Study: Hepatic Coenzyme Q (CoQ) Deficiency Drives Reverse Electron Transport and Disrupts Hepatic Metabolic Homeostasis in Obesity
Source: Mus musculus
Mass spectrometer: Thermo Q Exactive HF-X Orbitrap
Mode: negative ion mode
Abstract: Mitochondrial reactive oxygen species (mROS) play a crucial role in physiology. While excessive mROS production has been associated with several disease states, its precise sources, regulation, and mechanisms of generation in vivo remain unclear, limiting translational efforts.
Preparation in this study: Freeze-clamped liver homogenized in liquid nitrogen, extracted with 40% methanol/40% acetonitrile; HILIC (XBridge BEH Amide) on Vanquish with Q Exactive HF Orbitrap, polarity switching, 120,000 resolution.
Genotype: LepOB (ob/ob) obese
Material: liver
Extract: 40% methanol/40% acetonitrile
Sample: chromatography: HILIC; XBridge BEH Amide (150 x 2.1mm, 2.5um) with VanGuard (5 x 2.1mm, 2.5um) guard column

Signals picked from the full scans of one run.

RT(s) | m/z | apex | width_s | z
307 | 283.992 | 2.5e4 | 25 | -
307 | 896.080 | 1.8e4 | 15 | -
307 | 874.098 | 1.6e4 | 11 | -
307 | 250.022 | 1.6e4 | 10 | -
309 | 346.990 | 1.4e5 | 22 | -
309 | 123.932 | 1.2e5 | 9 | -
309 | 106.981 | 6.2e4 | 25 | -
309 | 239.986 | 2.9e4 | 53 | -
309 | 173.118 | 2.0e4 | 11 | -
309 | 223.933 | 1.6e4 | 16 | -
310 | 304.071 | 1.5e5 | 15 | -
310 | 128.035 | 1.2e5 | 5 | -
310 | 140.986 | 4.9e4 | 21 | -
310 | 124.023 | 3.5e4 | 26 | -
310 | 124.198 | 3.3e4 | 22 | -
310 | 272.003 | 3.0e4 | 8 | -
310 | 131.046 | 2.7e4 | 14 | -
310 | 184.919 | 2.5e4 | 59 | -
310 | 164.929 | 1.7e4 | 53 | -
310 | 266.019 | 1.6e4 | 21 | -
310 | 139.015 | 1.2e4 | 44 | -
311 | 352.122 | 1.4e5 | 5 | -
311 | 446.003 | 3.3e4 | 15 | -
311 | 321.989 | 2.6e4 | 8 | -
311 | 439.986 | 1.8e4 | 7 | -
311 | 103.004 | 1.4e4 | 8 | -
313 | 202.026 | 2.8e4 | 62 | -
313 | 141.078 | 2.0e4 | 36 | -
313 | 311.975 | 1.8e4 | 5 | -
313 | 403.992 | 1.7e4 | 9 | -
313 | 269.964 | 1.6e4 | 5 | -
313 | 122.976 | 1.3e4 | 7 | -
313 | 100.969 | 1.2e4 | 10 | -
314 | 173.958 | 7.1e4 | 12 | 1
314 | 196.994 | 6.4e4 | 12 | -
314 | 232.979 | 4.9e4 | 12 | -
314 | 182.922 | 4.9e4 | 22 | -
314 | 232.925 | 4.3e4 | 11 | -
314 | 208.935 | 3.5e4 | 12 | -
314 | 141.109 | 2.4e4 | 23 | -
